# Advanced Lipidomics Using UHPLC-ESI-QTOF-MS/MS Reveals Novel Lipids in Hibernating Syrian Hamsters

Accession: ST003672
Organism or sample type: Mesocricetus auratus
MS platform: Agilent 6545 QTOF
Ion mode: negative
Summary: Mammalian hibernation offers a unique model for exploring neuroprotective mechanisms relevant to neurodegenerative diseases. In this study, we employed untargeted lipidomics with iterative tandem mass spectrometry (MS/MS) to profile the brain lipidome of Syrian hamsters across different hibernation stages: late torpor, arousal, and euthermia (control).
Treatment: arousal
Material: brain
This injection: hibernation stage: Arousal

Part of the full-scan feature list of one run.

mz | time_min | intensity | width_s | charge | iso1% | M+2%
313.167 | 16.48 | 1.1e3 | 116 | - | - | -
552.029 | 16.48 | 7.8e2 | 62 | - | - | -
446.961 | 16.49 | 8.7e2 | 11 | - | - | -
652.970 | 16.51 | 7.0e2 | 63 | - | - | -
788.966 | 16.53 | 7.1e2 | 22 | - | - | -
608.992 | 16.53 | 2.1e3 | 325 | 1 | 22 | -
895.009 | 16.54 | 1.4e3 | 314 | - | - | -
860.924 | 16.55 | 1.1e3 | 298 | - | - | -
305.055 | 16.55 | 8.3e2 | 5 | - | - | -
896.985 | 16.56 | 1.2e3 | 322 | - | - | -
665.247 | 16.56 | 6.7e2 | 70 | - | - | -
605.023 | 16.57 | 1.4e3 | 80 | - | - | -
554.004 | 16.57 | 7.2e2 | 38 | - | - | -
663.001 | 16.58 | 8.2e2 | 68 | - | - | -
591.022 | 16.58 | 7.5e2 | 33 | - | - | -
465.466 | 16.59 | 7.4e2 | 10 | - | - | -
779.593 | 16.59 | 6.6e2 | 70 | - | - | -
157.086 | 16.60 | 8.4e2 | 42 | - | - | -
595.022 | 16.61 | 8.3e2 | 219 | - | - | -
146.965 | 16.63 | 2.6e3 | 309 | - | - | -
385.008 | 16.63 | 6.7e2 | 6 | - | - | -
801.008 | 16.64 | 7.0e2 | 15 | - | - | -
118.040 | 16.65 | 8.0e2 | 49 | - | - | -
456.280 | 16.66 | 7.6e2 | 34 | - | - | -
709.942 | 16.66 | 6.7e2 | 30 | - | - | -
446.968 | 16.70 | 8.0e2 | 12 | - | - | -
817.961 | 16.70 | 7.3e2 | 52 | - | - | -
364.955 | 16.70 | 7.2e2 | 25 | - | - | -
745.011 | 16.70 | 7.0e2 | 29 | - | - | -
778.591 | 16.71 | 9.2e2 | 111 | - | - | -
687.023 | 16.72 | 1.0e3 | 132 | - | - | -
255.196 | 16.73 | 8.0e2 | 6 | - | - | -
567.003 | 16.74 | 7.0e2 | 5 | - | - | -
816.960 | 16.75 | 1.7e3 | 325 | - | - | -
331.035 | 16.75 | 8.2e2 | 74 | - | - | -
997.012 | 16.76 | 2.2e3 | 350 | - | - | -
482.319 | 16.76 | 8.9e2 | 9 | - | - | -
183.101 | 16.79 | 2.1e3 | 372 | - | - | -
801.014 | 16.79 | 6.9e2 | 12 | - | - | -
393.170 | 16.80 | 1.5e3 | 356 | - | - | -
634.018 | 16.80 | 7.4e2 | 7 | - | - | -
900.943 | 16.81 | 1.3e3 | 309 | - | - | -
482.296 | 16.81 | 1.0e3 | 9 | - | - | -
461.334 | 16.81 | 8.5e2 | 84 | - | - | -
207.011 | 16.81 | 7.4e2 | 43 | - | - | -
389.999 | 16.82 | 1.2e3 | 110 | - | - | -
266.149 | 16.82 | 6.8e2 | 78 | - | - | -
495.440 | 16.83 | 7.0e2 | 35 | - | - | -
185.080 | 16.84 | 1.2e3 | 32 | - | - | -
145.049 | 16.84 | 6.8e2 | 23 | - | - | -
446.979 | 16.86 | 7.1e2 | 8 | - | - | -
591.024 | 16.87 | 7.6e2 | 11 | - | - | -
221.153 | 16.88 | 7.2e2 | 53 | - | - | -
241.179 | 16.89 | 7.1e2 | 58 | - | - | -
255.196 | 16.89 | 6.9e2 | 4 | - | - | -
595.022 | 16.91 | 8.4e2 | 70 | - | - | -
364.955 | 16.91 | 6.9e2 | 39 | - | - | -
483.021 | 16.92 | 3.2e3 | 344 | - | - | -
472.002 | 16.92 | 1.3e3 | 92 | - | - | -
580.996 | 16.92 | 8.6e2 | 97 | - | - | -
820.908 | 16.92 | 7.6e2 | 72 | - | - | -
748.968 | 16.93 | 6.7e2 | 14 | - | - | -
566.027 | 16.94 | 7.4e2 | 69 | - | - | -
181.991 | 16.94 | 7.3e2 | 58 | - | - | -
187.061 | 16.94 | 7.3e2 | 6 | - | - | -
225.993 | 16.94 | 7.2e2 | 114 | - | - | -
495.441 | 16.95 | 7.0e2 | 64 | - | - | -
181.009 | 16.96 | 8.2e2 | 22 | - | - | -
1004.025 | 16.98 | 1.0e3 | 321 | - | - | -
475.173 | 16.98 | 9.1e2 | 135 | - | - | -
418.325 | 17.02 | 6.9e2 | 14 | - | - | -
397.225 | 17.03 | 7.3e2 | 90 | - | - | -
199.097 | 17.03 | 7.1e2 | 88 | - | - | -
788.965 | 17.04 | 8.5e2 | 30 | - | - | -
482.298 | 17.04 | 7.7e2 | 17 | - | - | -
677.996 | 17.05 | 9.3e2 | 197 | - | - | -
540.980 | 17.05 | 8.3e2 | 324 | - | - | -
417.209 | 17.05 | 7.5e2 | 69 | - | - | -
568.975 | 17.08 | 2.2e3 | 333 | - | - | -
101.001 | 17.08 | 1.2e3 | 9 | - | - | -
583.244 | 17.08 | 9.8e2 | 68 | - | - | -
305.055 | 17.08 | 9.2e2 | 7 | - | - | -
354.344 | 17.08 | 6.7e2 | 11 | - | - | -
582.369 | 17.08 | 7.1e2 | 69 | - | - | -
554.003 | 17.10 | 6.7e2 | 34 | - | - | -
567.004 | 17.12 | 7.6e2 | 15 | - | - | -
718.984 | 17.13 | 6.8e2 | 14 | - | - | -
446.967 | 17.15 | 9.1e2 | 10 | - | - | -
110.975 | 17.15 | 8.8e2 | 28 | - | - | -
676.995 | 17.15 | 7.4e2 | 32 | - | - | -
185.117 | 17.16 | 7.4e2 | 71 | - | - | -
1030.011 | 17.18 | 8.1e2 | 196 | - | - | -
327.182 | 17.19 | 1.5e3 | 76 | - | - | -
353.202 | 17.20 | 1.3e3 | 51 | - | - | -
305.055 | 17.20 | 8.6e2 | 6 | - | - | -
199.006 | 17.21 | 8.6e2 | 36 | - | - | -
745.009 | 17.22 | 6.7e2 | 5 | - | - | -
288.995 | 17.23 | 8.0e2 | 82 | - | - | -
239.127 | 17.24 | 7.2e2 | 52 | - | - | -
690.998 | 17.28 | 1.6e3 | 321 | - | - | -
